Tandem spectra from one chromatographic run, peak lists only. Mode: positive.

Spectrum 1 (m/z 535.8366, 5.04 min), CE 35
BEGIN PEAKS
m=317.3648 i=26
m=423.4918 i=35
m=424.3586 i=31
m=472.1288 i=36
m=479.3098 i=100
m=489.6514 i=59
m=493.0381 i=41
m=499.5658 i=37
m=512.9484 i=47
m=517.0526 i=88
m=517.7547 i=89
m=518.4725 i=39
m=519.3647 i=99
m=520.1490 i=30
END PEAKS

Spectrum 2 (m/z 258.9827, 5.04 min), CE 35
BEGIN PEAKS
m=122.0802 i=24
m=123.8746 i=29
m=163.1960 i=26
m=171.2147 i=21
m=201.1126 i=49
m=211.9702 i=47
m=213.0191 i=27
m=214.9989 i=59
m=217.1136 i=25
m=217.9152 i=86
m=227.9760 i=23
m=241.2726 i=100
m=243.0430 i=46
m=244.2062 i=45
END PEAKS

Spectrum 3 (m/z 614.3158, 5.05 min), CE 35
BEGIN PEAKS
m=409.0125 i=26
m=525.3992 i=45
m=540.7251 i=26
m=567.7344 i=100
m=568.6902 i=71
m=569.6170 i=41
m=577.6307 i=28
m=582.2539 i=23
m=583.2230 i=27
m=592.0007 i=59
m=595.6094 i=56
m=596.3364 i=48
m=599.3603 i=60
m=605.4348 i=36
END PEAKS

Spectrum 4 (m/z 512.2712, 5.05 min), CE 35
BEGIN PEAKS
m=247.9778 i=26
m=380.2335 i=27
m=424.2647 i=30
m=466.0683 i=28
m=468.1788 i=37
m=469.3342 i=100
m=482.3317 i=24
m=489.7592 i=27
m=491.4141 i=25
m=493.5507 i=26
m=495.4685 i=24
m=496.7121 i=43
m=503.1627 i=29
m=504.1649 i=23
END PEAKS

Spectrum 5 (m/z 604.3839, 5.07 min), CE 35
BEGIN PEAKS
m=177.0208 i=6
m=207.0990 i=81
m=221.2005 i=5
m=243.1601 i=7
m=263.1497 i=73
m=462.4061 i=6
m=474.3941 i=10
m=475.0704 i=100
m=530.0505 i=8
m=531.0151 i=34
m=561.4864 i=8
m=584.8718 i=8
m=586.3555 i=5
m=595.2571 i=5
END PEAKS

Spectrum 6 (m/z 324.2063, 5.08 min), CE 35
BEGIN PEAKS
m=212.0914 i=3
m=268.1847 i=100
END PEAKS

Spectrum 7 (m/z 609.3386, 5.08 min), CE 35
BEGIN PEAKS
m=344.0928 i=13
m=465.8494 i=16
m=479.0108 i=13
m=543.4282 i=16
m=549.2873 i=9
m=555.1840 i=13
m=564.0726 i=15
m=569.3016 i=18
m=582.4654 i=29
m=588.3018 i=21
m=589.3875 i=9
m=591.2104 i=100
m=599.7172 i=24
m=600.6915 i=16
END PEAKS

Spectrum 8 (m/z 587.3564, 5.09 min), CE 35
BEGIN PEAKS
m=241.1799 i=28
m=339.0826 i=25
m=402.4546 i=56
m=433.3621 i=41
m=475.1249 i=100
m=520.3549 i=47
m=538.0565 i=55
m=545.9388 i=28
m=557.1630 i=26
m=559.2720 i=32
m=567.4207 i=88
m=568.8009 i=74
m=569.6225 i=32
m=584.4014 i=56
END PEAKS

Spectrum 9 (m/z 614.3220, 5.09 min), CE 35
BEGIN PEAKS
m=293.2720 i=29
m=356.3350 i=21
m=397.8916 i=20
m=484.4568 i=30
m=541.7354 i=31
m=546.9100 i=58
m=554.6149 i=55
m=561.3363 i=26
m=567.8034 i=78
m=572.7331 i=25
m=594.6968 i=56
m=596.1799 i=100
m=597.0361 i=65
m=602.5563 i=91
END PEAKS

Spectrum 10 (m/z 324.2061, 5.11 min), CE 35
BEGIN PEAKS
m=212.1649 i=3
m=268.1455 i=100
END PEAKS

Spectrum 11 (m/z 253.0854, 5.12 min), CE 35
BEGIN PEAKS
m=108.9360 i=9
m=126.8756 i=15
m=150.9345 i=67
m=152.1908 i=9
m=193.1026 i=9
m=197.1909 i=13
m=207.1053 i=17
m=210.2572 i=9
m=211.7804 i=43
m=217.0091 i=9
m=224.1264 i=8
m=225.1818 i=29
m=235.0466 i=100
m=238.0540 i=10
END PEAKS

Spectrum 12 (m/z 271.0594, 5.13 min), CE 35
BEGIN PEAKS
m=145.1234 i=9
m=152.9786 i=27
m=193.1151 i=7
m=201.1599 i=7
m=203.0123 i=9
m=206.9629 i=10
m=211.0884 i=9
m=224.9813 i=28
m=229.1771 i=21
m=230.0652 i=35
m=235.1411 i=15
m=243.1300 i=31
m=247.9624 i=7
m=253.0953 i=100
END PEAKS

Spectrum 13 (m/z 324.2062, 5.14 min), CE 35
BEGIN PEAKS
m=212.1680 i=3
m=268.1635 i=100
END PEAKS

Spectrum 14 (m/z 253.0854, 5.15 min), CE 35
BEGIN PEAKS
m=127.0594 i=17
m=128.9951 i=8
m=150.9296 i=77
m=152.0596 i=8
m=175.0034 i=7
m=193.0527 i=12
m=197.1812 i=11
m=207.1592 i=14
m=211.0730 i=13
m=212.0078 i=34
m=217.1626 i=7
m=225.1345 i=27
m=235.0929 i=100
m=238.0492 i=8
END PEAKS

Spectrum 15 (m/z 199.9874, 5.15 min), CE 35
BEGIN PEAKS
m=158.8927 i=100
m=182.1157 i=2
END PEAKS

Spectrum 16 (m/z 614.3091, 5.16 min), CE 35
BEGIN PEAKS
m=470.5417 i=19
m=526.9068 i=18
m=549.5826 i=28
m=554.6715 i=30
m=569.7527 i=38
m=573.0197 i=14
m=578.4444 i=19
m=583.7654 i=19
m=585.5159 i=30
m=590.3524 i=19
m=592.2420 i=100
m=596.0610 i=17
m=596.7205 i=44
m=601.6868 i=30
END PEAKS

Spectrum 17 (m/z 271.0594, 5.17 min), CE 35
BEGIN PEAKS
m=127.0369 i=9
m=153.0157 i=30
m=161.1149 i=10
m=179.0821 i=9
m=199.1597 i=9
m=203.0835 i=14
m=207.0331 i=13
m=211.1213 i=12
m=225.0599 i=58
m=229.0796 i=44
m=230.0423 i=31
m=235.1837 i=8
m=243.1577 i=42
m=253.1213 i=100
END PEAKS

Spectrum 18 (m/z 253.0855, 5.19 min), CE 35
BEGIN PEAKS
m=80.9892 i=10
m=126.9990 i=22
m=129.0309 i=9
m=151.0247 i=100
m=179.0987 i=8
m=193.0102 i=12
m=197.0914 i=8
m=207.1028 i=28
m=210.9669 i=15
m=212.0584 i=34
m=217.1274 i=12
m=225.1462 i=19
m=235.0768 i=96
m=238.1030 i=19
END PEAKS

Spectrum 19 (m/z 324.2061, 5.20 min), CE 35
BEGIN PEAKS
m=212.0467 i=4
m=213.0433 i=3
m=268.1614 i=86
m=269.1741 i=100
m=283.1940 i=1
m=283.8783 i=2
m=297.2103 i=2
m=307.0830 i=4
END PEAKS

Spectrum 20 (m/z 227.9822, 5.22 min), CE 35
BEGIN PEAKS
m=84.0286 i=6
m=98.0740 i=1
m=134.9825 i=2
m=164.0475 i=3
m=182.0622 i=4
m=184.2146 i=1
m=187.0323 i=100
m=192.2344 i=7
m=198.1618 i=1
m=200.1387 i=7
m=205.0695 i=3
m=210.0603 i=19
m=211.0338 i=3
m=213.1557 i=1
END PEAKS

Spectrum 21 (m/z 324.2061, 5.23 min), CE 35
BEGIN PEAKS
m=212.0536 i=4
m=213.1596 i=2
m=268.1766 i=72
m=269.1777 i=100
m=278.9715 i=1
m=283.9601 i=2
m=297.0596 i=2
m=307.2083 i=5
END PEAKS

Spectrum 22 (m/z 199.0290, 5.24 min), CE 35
BEGIN PEAKS
m=69.0726 i=12
m=80.9891 i=15
m=82.9661 i=26
m=93.0260 i=15
m=95.0234 i=10
m=96.9806 i=25
m=100.0268 i=9
m=107.0189 i=16
m=111.0726 i=18
m=114.0100 i=7
m=121.0892 i=12
m=128.0565 i=8
m=158.0437 i=100
m=181.1095 i=23
END PEAKS

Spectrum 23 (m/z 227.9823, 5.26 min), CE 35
BEGIN PEAKS
m=84.0501 i=3
m=153.0596 i=1
m=164.0493 i=1
m=168.7939 i=1
m=182.0804 i=3
m=185.1042 i=2
m=186.8732 i=100
m=191.2382 i=2
m=192.1248 i=2
m=200.1639 i=7
m=204.9928 i=3
m=209.1269 i=2
m=210.0475 i=15
m=211.0569 i=2
END PEAKS

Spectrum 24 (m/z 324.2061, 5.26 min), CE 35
BEGIN PEAKS
m=212.1076 i=4
m=213.0715 i=3
m=268.1744 i=90
m=269.2446 i=100
m=278.8426 i=1
m=283.1022 i=1
m=283.8962 i=2
m=297.2034 i=2
m=307.0640 i=3
END PEAKS

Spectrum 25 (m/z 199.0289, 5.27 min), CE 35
BEGIN PEAKS
m=68.9827 i=15
m=80.9887 i=13
m=82.9952 i=30
m=92.9420 i=13
m=95.0806 i=13
m=97.0866 i=26
m=99.9621 i=8
m=107.0114 i=18
m=111.0963 i=15
m=114.0853 i=8
m=121.0766 i=15
m=157.9236 i=100
m=163.1682 i=8
m=181.0933 i=16
END PEAKS

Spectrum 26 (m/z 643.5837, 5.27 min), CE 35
BEGIN PEAKS
m=392.4310 i=21
m=491.8207 i=50
m=496.9907 i=27
m=545.4144 i=40
m=562.7767 i=15
m=583.2447 i=39
m=585.6124 i=40
m=601.9010 i=56
m=606.8975 i=20
m=622.3987 i=67
m=624.7204 i=87
m=625.8963 i=48
m=632.2604 i=29
m=634.6089 i=100
END PEAKS

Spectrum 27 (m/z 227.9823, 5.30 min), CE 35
BEGIN PEAKS
m=83.9867 i=2
m=163.9372 i=2
m=171.0502 i=1
m=182.1218 i=4
m=183.8989 i=1
m=186.8659 i=100
m=200.1375 i=5
m=205.1194 i=1
m=210.1510 i=10
m=211.1689 i=3
m=218.8198 i=1
END PEAKS

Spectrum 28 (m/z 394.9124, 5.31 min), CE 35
BEGIN PEAKS
m=268.1791 i=20
m=283.1789 i=45
m=306.3333 i=40
m=348.3370 i=53
m=349.2209 i=57
m=351.0624 i=52
m=353.2020 i=100
m=353.9093 i=25
m=360.3985 i=24
m=362.9839 i=24
m=374.0329 i=23
m=376.3491 i=38
m=377.1994 i=45
m=385.4605 i=25
END PEAKS

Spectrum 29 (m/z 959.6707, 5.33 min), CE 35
BEGIN PEAKS
m=405.4750 i=18
m=833.0070 i=38
m=854.1856 i=51
m=866.8824 i=52
m=868.1966 i=34
m=884.4407 i=31
m=888.5057 i=100
m=906.2172 i=30
m=944.9277 i=16
END PEAKS

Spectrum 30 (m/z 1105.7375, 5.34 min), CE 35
BEGIN PEAKS
m=976.6431 i=100
END PEAKS

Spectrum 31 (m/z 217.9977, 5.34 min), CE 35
BEGIN PEAKS
m=172.0413 i=16
m=173.0444 i=5
m=173.9352 i=9
m=174.9631 i=9
m=176.1266 i=14
m=176.8677 i=87
m=189.1489 i=14
m=190.1301 i=25
m=194.9292 i=9
m=196.9144 i=7
m=199.9677 i=100
m=201.0249 i=13
m=202.0032 i=12
m=203.0848 i=10
END PEAKS

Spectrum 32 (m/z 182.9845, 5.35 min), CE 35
BEGIN PEAKS
m=123.0708 i=2
m=129.0243 i=1
m=138.8414 i=1
m=141.9400 i=100
m=147.0465 i=8
m=155.1127 i=1
m=164.9744 i=15
END PEAKS

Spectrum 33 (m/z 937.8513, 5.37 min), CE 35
BEGIN PEAKS
m=417.2947 i=52
m=431.2864 i=90
m=433.0546 i=30
m=448.7064 i=24
m=449.4714 i=31
m=724.3555 i=96
m=849.8531 i=19
m=867.4796 i=66
m=881.2454 i=100
m=884.4964 i=48
m=891.7810 i=23
m=901.7880 i=16
m=920.4460 i=48
END PEAKS

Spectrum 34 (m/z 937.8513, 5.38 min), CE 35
BEGIN PEAKS
m=339.3193 i=8
m=416.7413 i=53
m=417.3791 i=100
m=432.5078 i=9
m=433.2484 i=28
m=435.2485 i=29
m=894.9052 i=7
m=907.9148 i=25
m=921.6208 i=35
m=927.9321 i=33
END PEAKS

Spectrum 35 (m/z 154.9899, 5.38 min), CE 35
BEGIN PEAKS
m=113.8545 i=100
m=137.0569 i=2
END PEAKS

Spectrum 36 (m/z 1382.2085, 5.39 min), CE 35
BEGIN PEAKS
m=1302.5229 i=100
m=1318.3762 i=57
m=1335.7339 i=29
END PEAKS

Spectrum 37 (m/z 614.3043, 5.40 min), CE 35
BEGIN PEAKS
m=191.1538 i=18
m=379.4507 i=27
m=491.5367 i=42
m=554.8120 i=30
m=567.8141 i=18
m=568.8370 i=52
m=569.9335 i=23
m=572.7162 i=67
m=596.6130 i=100
m=597.5060 i=25
m=598.9566 i=100
m=604.1437 i=54
m=605.0678 i=32
m=607.7112 i=22
END PEAKS

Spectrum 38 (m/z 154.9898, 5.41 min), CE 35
BEGIN PEAKS
m=113.8792 i=100
m=131.8478 i=1
m=137.0874 i=2
END PEAKS

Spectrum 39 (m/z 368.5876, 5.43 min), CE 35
BEGIN PEAKS
m=243.2973 i=4
m=308.2072 i=5
m=309.0510 i=4
m=313.1151 i=4
m=322.1182 i=4
m=323.3758 i=11
m=327.1677 i=100
m=328.2399 i=10
m=344.6686 i=5
m=345.3467 i=18
m=348.1961 i=11
m=350.2328 i=20
m=351.2867 i=11
m=353.0893 i=5
END PEAKS

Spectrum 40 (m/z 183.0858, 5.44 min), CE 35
BEGIN PEAKS
m=122.9919 i=1
m=129.0566 i=2
m=138.8376 i=2
m=141.8909 i=100
m=146.9508 i=11
m=165.0427 i=20
END PEAKS

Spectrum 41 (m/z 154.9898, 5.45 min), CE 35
BEGIN PEAKS
m=81.0524 i=9
m=92.9796 i=6
m=95.0434 i=10
m=97.0690 i=4
m=98.9642 i=6
m=109.0431 i=51
m=110.0649 i=7
m=110.8451 i=17
m=111.9473 i=6
m=125.1632 i=5
m=127.0271 i=50
m=131.8311 i=46
m=137.0617 i=100
m=138.1105 i=11
END PEAKS

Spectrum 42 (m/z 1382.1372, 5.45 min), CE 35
BEGIN PEAKS
m=1068.9824 i=100
m=1335.4775 i=60
END PEAKS

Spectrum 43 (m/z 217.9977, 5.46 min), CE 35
BEGIN PEAKS
m=161.1609 i=5
m=172.0439 i=11
m=173.1419 i=11
m=174.1810 i=5
m=175.2060 i=4
m=176.1999 i=8
m=176.9105 i=63
m=189.0253 i=6
m=190.0732 i=13
m=194.9827 i=10
m=199.0977 i=8
m=199.9225 i=100
m=201.1392 i=6
m=202.1738 i=14
END PEAKS

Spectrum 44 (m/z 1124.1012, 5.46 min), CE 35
BEGIN PEAKS
m=659.3407 i=20
m=787.6824 i=9
m=877.9757 i=33
m=878.6929 i=14
m=880.2142 i=20
m=892.0865 i=38
m=992.3442 i=71
m=1043.8263 i=20
m=1050.1636 i=6
m=1095.4846 i=42
m=1100.3142 i=58
m=1124.1047 i=100
END PEAKS

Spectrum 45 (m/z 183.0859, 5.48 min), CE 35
BEGIN PEAKS
m=123.1103 i=1
m=129.0164 i=1
m=138.9632 i=1
m=141.8584 i=100
m=147.0262 i=10
m=165.0500 i=19
END PEAKS

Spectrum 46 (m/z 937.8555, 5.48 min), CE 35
BEGIN PEAKS
m=417.4357 i=100
m=430.4847 i=17
m=669.5540 i=29
m=792.2617 i=27
m=841.1225 i=42
m=894.4494 i=24
m=902.3963 i=25
m=907.1740 i=61
m=908.5591 i=61
m=918.4402 i=15
m=919.9321 i=11
END PEAKS

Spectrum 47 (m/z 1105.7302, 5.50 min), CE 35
BEGIN PEAKS
m=449.6310 i=100
m=882.4886 i=91
END PEAKS

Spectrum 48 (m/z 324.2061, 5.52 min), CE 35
BEGIN PEAKS
m=212.0905 i=3
m=268.1645 i=100
END PEAKS

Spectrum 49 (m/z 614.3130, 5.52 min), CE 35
BEGIN PEAKS
m=359.1850 i=21
m=362.1624 i=27
m=513.5257 i=72
m=514.6061 i=35
m=527.8215 i=29
m=534.7264 i=39
m=544.9686 i=100
m=564.1956 i=32
m=573.0447 i=90
m=588.5691 i=29
m=593.2986 i=20
m=595.7936 i=74
m=597.2591 i=29
m=605.2763 i=43
END PEAKS

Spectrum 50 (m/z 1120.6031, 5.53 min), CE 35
BEGIN PEAKS
m=656.1058 i=58
m=667.4289 i=29
m=758.1392 i=42
m=776.2404 i=21
m=890.1830 i=100
m=990.3444 i=48
m=1040.5178 i=79
m=1075.1538 i=40
m=1079.6865 i=25
END PEAKS

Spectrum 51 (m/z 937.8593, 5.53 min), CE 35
BEGIN PEAKS
m=417.1622 i=14
m=435.1587 i=12
m=738.0521 i=14
m=802.4664 i=40
m=858.6006 i=21
m=867.9620 i=14
m=919.6963 i=100
m=928.4338 i=30
m=933.3200 i=96
END PEAKS

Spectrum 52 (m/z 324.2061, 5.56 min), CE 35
BEGIN PEAKS
m=212.0683 i=3
m=268.1538 i=100
END PEAKS

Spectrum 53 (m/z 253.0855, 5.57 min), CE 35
BEGIN PEAKS
m=108.8713 i=11
m=127.0010 i=15
m=151.0966 i=75
m=176.9246 i=7
m=179.1894 i=8
m=193.1048 i=14
m=197.1165 i=14
m=207.1372 i=21
m=211.8978 i=17
m=217.1324 i=16
m=225.1398 i=28
m=234.0763 i=10
m=235.0145 i=100
m=238.1347 i=8
END PEAKS

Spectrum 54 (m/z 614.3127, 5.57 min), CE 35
BEGIN PEAKS
m=268.0160 i=38
m=357.0634 i=37
m=489.5295 i=48
m=552.2082 i=65
m=553.1071 i=87
m=565.8990 i=100
m=569.8672 i=55
m=570.9536 i=32
m=577.6396 i=42
m=585.8871 i=40
m=596.8752 i=32
m=598.3825 i=55
m=603.6235 i=54
m=605.6660 i=31
END PEAKS

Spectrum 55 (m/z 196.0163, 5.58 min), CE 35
BEGIN PEAKS
m=95.0997 i=2
m=133.0051 i=2
m=138.0338 i=47
m=139.0872 i=9
m=150.9981 i=3
m=152.0001 i=6
m=153.1008 i=2
m=154.9165 i=100
m=167.0634 i=3
m=168.0733 i=5
m=172.9621 i=4
m=177.0816 i=3
m=178.1509 i=14
m=179.0963 i=3
END PEAKS

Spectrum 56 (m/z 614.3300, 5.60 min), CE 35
BEGIN PEAKS
m=299.1342 i=19
m=413.7673 i=18
m=533.7926 i=52
m=552.7921 i=19
m=559.6395 i=26
m=572.0826 i=51
m=575.2785 i=47
m=588.7759 i=53
m=593.2697 i=83
m=595.1126 i=12
m=595.9824 i=46
m=596.6038 i=19
m=597.2611 i=33
m=605.6442 i=100
END PEAKS

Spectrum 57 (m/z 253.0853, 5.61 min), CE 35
BEGIN PEAKS
m=81.0996 i=11
m=109.0216 i=10
m=127.0298 i=21
m=129.1086 i=10
m=150.9509 i=74
m=193.0738 i=13
m=197.1160 i=8
m=207.0612 i=22
m=211.1726 i=15
m=212.0174 i=18
m=216.9825 i=14
m=225.1527 i=26
m=235.1080 i=100
m=238.1079 i=10
END PEAKS

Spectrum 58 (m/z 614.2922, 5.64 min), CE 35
BEGIN PEAKS
m=267.2626 i=29
m=371.2043 i=24
m=375.3152 i=20
m=462.9335 i=52
m=516.0209 i=100
m=550.9088 i=67
m=561.2976 i=84
m=567.9709 i=77
m=568.9679 i=33
m=586.3662 i=20
m=589.3110 i=53
m=591.5629 i=36
m=595.3990 i=81
m=604.8199 i=29
END PEAKS

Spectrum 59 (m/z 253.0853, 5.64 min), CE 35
BEGIN PEAKS
m=108.9605 i=6
m=127.0486 i=19
m=150.9450 i=75
m=169.0125 i=9
m=175.1115 i=6
m=176.8779 i=6
m=193.0835 i=7
m=197.0147 i=14
m=207.1796 i=11
m=211.9963 i=19
m=217.1736 i=9
m=225.1565 i=25
m=235.1987 i=100
m=238.1891 i=15
END PEAKS

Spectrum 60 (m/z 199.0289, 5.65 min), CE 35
BEGIN PEAKS
m=69.0023 i=15
m=81.0083 i=12
m=82.9995 i=29
m=92.9740 i=13
m=94.9925 i=14
m=96.9648 i=24
m=100.0271 i=12
m=107.0781 i=15
m=111.0347 i=20
m=114.0606 i=8
m=121.0277 i=14
m=128.0369 i=7
m=157.9548 i=100
m=181.1367 i=14
END PEAKS

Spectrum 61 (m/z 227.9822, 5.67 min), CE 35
BEGIN PEAKS
m=83.9324 i=2
m=182.0352 i=2
m=186.9317 i=100
m=199.0923 i=1
m=200.0553 i=4
m=204.7605 i=1
m=210.0614 i=8
m=211.1894 i=2
END PEAKS

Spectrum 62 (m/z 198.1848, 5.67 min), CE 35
BEGIN PEAKS
m=69.0219 i=21
m=80.9281 i=24
m=83.0521 i=47
m=93.0639 i=27
m=95.0055 i=25
m=97.0582 i=49
m=100.0447 i=15
m=107.0692 i=33
m=111.0524 i=24
m=113.9887 i=20
m=121.0921 i=26
m=128.0988 i=17
m=156.8473 i=100
m=180.0551 i=32
END PEAKS

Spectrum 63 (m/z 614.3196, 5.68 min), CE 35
BEGIN PEAKS
m=465.2487 i=22
m=549.5446 i=32
m=567.9201 i=18
m=571.2143 i=29
m=572.6788 i=75
m=578.8361 i=34
m=579.5400 i=51
m=586.1188 i=19
m=587.0267 i=21
m=595.0187 i=53
m=595.8309 i=100
m=596.9097 i=43
m=604.7275 i=24
m=605.3725 i=31
END PEAKS

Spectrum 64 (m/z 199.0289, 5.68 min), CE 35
BEGIN PEAKS
m=69.0148 i=12
m=81.0048 i=12
m=82.9782 i=25
m=93.0380 i=8
m=94.9559 i=11
m=97.0172 i=24
m=100.0703 i=10
m=107.0689 i=11
m=110.9519 i=15
m=120.9869 i=15
m=128.0151 i=6
m=157.9774 i=100
m=163.1132 i=6
m=181.1450 i=10
END PEAKS

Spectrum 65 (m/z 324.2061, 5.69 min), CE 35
BEGIN PEAKS
m=212.1719 i=3
m=213.1409 i=1
m=268.1726 i=69
m=269.1803 i=100
m=279.1330 i=1
m=284.0383 i=1
m=297.2800 i=1
m=307.1124 i=3
END PEAKS

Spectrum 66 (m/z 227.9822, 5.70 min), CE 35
BEGIN PEAKS
m=83.9966 i=2
m=130.0625 i=1
m=181.9953 i=2
m=186.9050 i=100
m=192.8722 i=1
m=200.1723 i=5
m=204.9197 i=2
m=210.1621 i=9
m=211.1402 i=3
m=212.2522 i=1
END PEAKS

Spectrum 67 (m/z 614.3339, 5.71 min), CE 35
BEGIN PEAKS
m=232.0244 i=62
m=459.8647 i=53
m=478.8931 i=100
m=520.3474 i=45
m=550.3484 i=52
m=558.7708 i=72
m=569.6445 i=54
m=570.6017 i=52
m=572.2173 i=44
m=573.5834 i=47
m=577.7060 i=72
m=593.1974 i=44
m=595.1599 i=98
m=595.8519 i=78
END PEAKS

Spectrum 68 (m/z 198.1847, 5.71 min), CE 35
BEGIN PEAKS
m=69.0865 i=19
m=79.0024 i=14
m=80.9749 i=25
m=83.0635 i=43
m=92.9975 i=26
m=95.0706 i=21
m=97.0314 i=49
m=100.0740 i=13
m=106.9927 i=30
m=111.0393 i=17
m=114.0186 i=19
m=121.0620 i=31
m=156.9142 i=100
m=180.0266 i=30
END PEAKS

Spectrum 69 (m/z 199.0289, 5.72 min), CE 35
BEGIN PEAKS
m=69.0160 i=13
m=81.1002 i=12
m=82.9868 i=22
m=93.0802 i=13
m=95.0783 i=10
m=97.0588 i=21
m=100.0730 i=11
m=107.0450 i=13
m=111.0476 i=14
m=113.9794 i=6
m=120.9812 i=17
m=128.1451 i=6
m=157.8844 i=100
m=181.1619 i=10
END PEAKS

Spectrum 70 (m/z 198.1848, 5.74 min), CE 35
BEGIN PEAKS
m=69.0123 i=35
m=81.0415 i=55
m=82.9871 i=96
m=93.0273 i=32
m=95.0357 i=50
m=97.0807 i=90
m=99.9630 i=39
m=107.0119 i=58
m=111.0106 i=37
m=113.9113 i=32
m=121.0833 i=54
m=125.1326 i=26
m=157.0320 i=100
m=180.0848 i=53
END PEAKS

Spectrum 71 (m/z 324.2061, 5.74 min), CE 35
BEGIN PEAKS
m=184.1438 i=1
m=212.1075 i=4
m=213.0562 i=4
m=268.1464 i=96
m=269.1981 i=100
m=297.2849 i=2
m=307.0587 i=4
END PEAKS

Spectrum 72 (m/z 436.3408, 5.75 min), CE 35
BEGIN PEAKS
m=148.9102 i=3
m=261.0577 i=1
m=279.0734 i=2
m=303.3586 i=2
m=334.3952 i=2
m=372.0680 i=1
m=377.7227 i=1
m=390.9959 i=100
m=391.9499 i=3
m=394.8327 i=7
m=395.9512 i=3
m=406.3999 i=3
m=410.4057 i=2
m=418.0092 i=7
END PEAKS

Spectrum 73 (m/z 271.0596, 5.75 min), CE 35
BEGIN PEAKS
m=146.9955 i=9
m=152.9991 i=28
m=181.0971 i=10
m=199.1400 i=9
m=203.0967 i=65
m=211.1296 i=9
m=225.0581 i=34
m=227.0727 i=10
m=229.1833 i=32
m=230.0321 i=39
m=241.1390 i=9
m=242.2507 i=9
m=243.1129 i=16
m=253.1115 i=100
END PEAKS

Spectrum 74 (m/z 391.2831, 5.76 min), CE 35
BEGIN PEAKS
m=149.0047 i=100
m=150.0412 i=44
m=167.0857 i=15
m=167.9622 i=13
m=261.3148 i=8
m=278.9854 i=17
m=279.9820 i=31
m=294.1005 i=14
m=302.0913 i=8
m=303.0651 i=10
m=350.8170 i=17
m=351.6915 i=13
m=371.2192 i=10
m=374.4504 i=10
END PEAKS

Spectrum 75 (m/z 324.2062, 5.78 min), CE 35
BEGIN PEAKS
m=212.0486 i=3
m=213.1792 i=2
m=268.1559 i=78
m=269.1746 i=100
m=284.0331 i=2
m=307.0294 i=3
END PEAKS

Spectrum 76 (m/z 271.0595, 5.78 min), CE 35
BEGIN PEAKS
m=147.1836 i=7
m=153.0502 i=35
m=174.2106 i=8
m=181.1084 i=12
m=193.0653 i=15
m=203.0838 i=69
m=211.1766 i=17
m=223.1564 i=9
m=225.1146 i=47
m=229.0995 i=26
m=229.9549 i=53
m=235.1834 i=18
m=243.0933 i=18
m=253.0353 i=100
END PEAKS

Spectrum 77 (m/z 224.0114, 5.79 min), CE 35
BEGIN PEAKS
m=152.9881 i=5
m=165.0547 i=6
m=177.0947 i=9
m=178.0283 i=12
m=180.0347 i=4
m=182.8928 i=100
m=194.9867 i=12
m=196.0900 i=3
m=200.9639 i=9
m=205.1324 i=24
m=206.0697 i=22
m=207.0802 i=22
m=208.0307 i=10
m=208.9435 i=4
END PEAKS

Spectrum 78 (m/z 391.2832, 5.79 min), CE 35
BEGIN PEAKS
m=149.0794 i=100
m=150.0414 i=46
m=166.9590 i=15
m=168.0229 i=8
m=260.2427 i=9
m=261.7265 i=6
m=279.0488 i=26
m=279.9708 i=9
m=346.1217 i=19
m=351.1491 i=13
m=363.4308 i=8
m=371.0941 i=6
m=376.9764 i=6
m=382.8655 i=6
END PEAKS

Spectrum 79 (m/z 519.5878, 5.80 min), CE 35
BEGIN PEAKS
m=198.1502 i=13
m=223.1948 i=25
m=323.2252 i=8
m=404.3281 i=11
m=431.3267 i=8
m=442.0975 i=20
m=457.3998 i=23
m=473.0847 i=100
m=474.9891 i=17
m=478.3014 i=48
m=481.9433 i=47
m=491.4775 i=41
m=500.9645 i=20
m=511.0427 i=23
END PEAKS

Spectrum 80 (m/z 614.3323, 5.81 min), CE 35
BEGIN PEAKS
m=390.3627 i=20
m=466.4484 i=32
m=534.5007 i=74
m=540.8593 i=21
m=568.1505 i=86
m=569.1357 i=21
m=577.1194 i=28
m=586.8598 i=43
m=589.7715 i=36
m=591.9055 i=26
m=593.1438 i=20
m=595.9789 i=100
m=596.7758 i=83
m=606.3979 i=34
END PEAKS

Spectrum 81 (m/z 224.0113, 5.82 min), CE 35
BEGIN PEAKS
m=123.0509 i=3
m=152.9983 i=5
m=164.8611 i=9
m=167.0058 i=4
m=177.1308 i=6
m=178.0455 i=11
m=182.8948 i=100
m=196.1340 i=6
m=200.8937 i=9
m=205.0911 i=15
m=206.0991 i=28
m=207.0516 i=26
m=208.1334 i=20
m=210.1223 i=4
END PEAKS

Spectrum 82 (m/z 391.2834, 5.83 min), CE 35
BEGIN PEAKS
m=149.0379 i=100
m=150.0494 i=53
m=167.1235 i=30
m=167.9812 i=22
m=278.9610 i=33
m=279.8561 i=14
m=346.1867 i=14
m=351.0240 i=15
m=364.9584 i=8
m=366.8134 i=7
m=369.4552 i=6
m=371.3900 i=21
m=373.9740 i=35
m=375.0927 i=6
END PEAKS

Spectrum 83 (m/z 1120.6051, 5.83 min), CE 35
BEGIN PEAKS
m=676.0720 i=42
m=990.3728 i=100
END PEAKS

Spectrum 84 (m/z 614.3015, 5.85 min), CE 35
BEGIN PEAKS
m=251.1618 i=11
m=269.3071 i=16
m=332.3557 i=29
m=424.0395 i=23
m=469.9508 i=20
m=495.2048 i=8
m=539.7946 i=21
m=567.6772 i=10
m=572.8657 i=80
m=574.1599 i=100
m=575.9255 i=19
m=590.6619 i=88
m=596.8720 i=11
m=604.7385 i=35
END PEAKS

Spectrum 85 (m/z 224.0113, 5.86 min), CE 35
BEGIN PEAKS
m=151.9808 i=5
m=153.1001 i=4
m=165.1384 i=10
m=176.9310 i=6
m=178.0628 i=10
m=179.9856 i=5
m=182.8797 i=100
m=195.1151 i=8
m=196.1314 i=6
m=200.9087 i=8
m=205.1841 i=22
m=206.1315 i=27
m=207.0698 i=20
m=208.0497 i=18
END PEAKS

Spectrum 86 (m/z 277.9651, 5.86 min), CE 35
BEGIN PEAKS
m=192.1922 i=4
m=193.0759 i=4
m=203.2132 i=4
m=216.9814 i=5
m=218.0628 i=6
m=223.0319 i=3
m=234.1734 i=6
m=235.2281 i=100
m=236.2466 i=24
m=237.0269 i=56
m=249.2178 i=9
m=259.2927 i=19
m=260.1103 i=17
m=261.1597 i=10
END PEAKS

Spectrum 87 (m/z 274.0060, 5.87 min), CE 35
BEGIN PEAKS
m=130.0100 i=26
m=184.1254 i=20
m=205.0330 i=11
m=214.9992 i=13
m=228.1343 i=25
m=230.2343 i=13
m=232.1159 i=15
m=233.0284 i=80
m=238.1339 i=11
m=246.1261 i=18
m=246.8033 i=12
m=255.2605 i=54
m=256.0728 i=100
m=257.2221 i=14
END PEAKS

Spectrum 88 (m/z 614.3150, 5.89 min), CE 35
BEGIN PEAKS
m=205.1824 i=32
m=372.1699 i=76
m=535.0685 i=88
m=541.8713 i=57
m=545.3491 i=61
m=557.1485 i=46
m=559.9086 i=80
m=578.8942 i=41
m=583.2264 i=29
m=585.8546 i=76
m=595.9692 i=58
m=600.4841 i=100
m=605.4396 i=36
m=607.3496 i=38
END PEAKS

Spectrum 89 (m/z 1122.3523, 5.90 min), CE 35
BEGIN PEAKS
m=534.0828 i=3
m=555.1604 i=6
m=654.9275 i=3
m=678.2940 i=13
m=766.6573 i=3
m=778.1215 i=9
m=779.1591 i=6
m=878.0804 i=27
m=879.1298 i=9
m=890.1771 i=37
m=891.1914 i=6
m=971.0735 i=3
m=990.1858 i=100
m=991.1913 i=18
END PEAKS

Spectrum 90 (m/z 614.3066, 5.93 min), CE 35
BEGIN PEAKS
m=493.0830 i=36
m=506.7180 i=26
m=517.2543 i=36
m=519.2720 i=72
m=539.0690 i=26
m=562.2600 i=100
m=567.7563 i=79
m=572.5485 i=54
m=573.1494 i=30
m=583.7485 i=34
m=595.7017 i=79
m=599.6248 i=22
m=604.8663 i=19
m=606.7643 i=33
END PEAKS

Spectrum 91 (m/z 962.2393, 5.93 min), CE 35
BEGIN PEAKS
m=881.6477 i=57
m=889.6186 i=33
m=903.8162 i=84
m=926.5844 i=54
m=931.0959 i=54
m=935.0518 i=100
END PEAKS

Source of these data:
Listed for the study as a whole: Petroselinum crispum, blank sample
Instrument: LTQ-FT (Thermo Fisher Scientific)
Sample: treatment: cultivation shelf grown; cultivar: Paramount; tissue: root
Data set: LC-MS analysis of parsley
Repository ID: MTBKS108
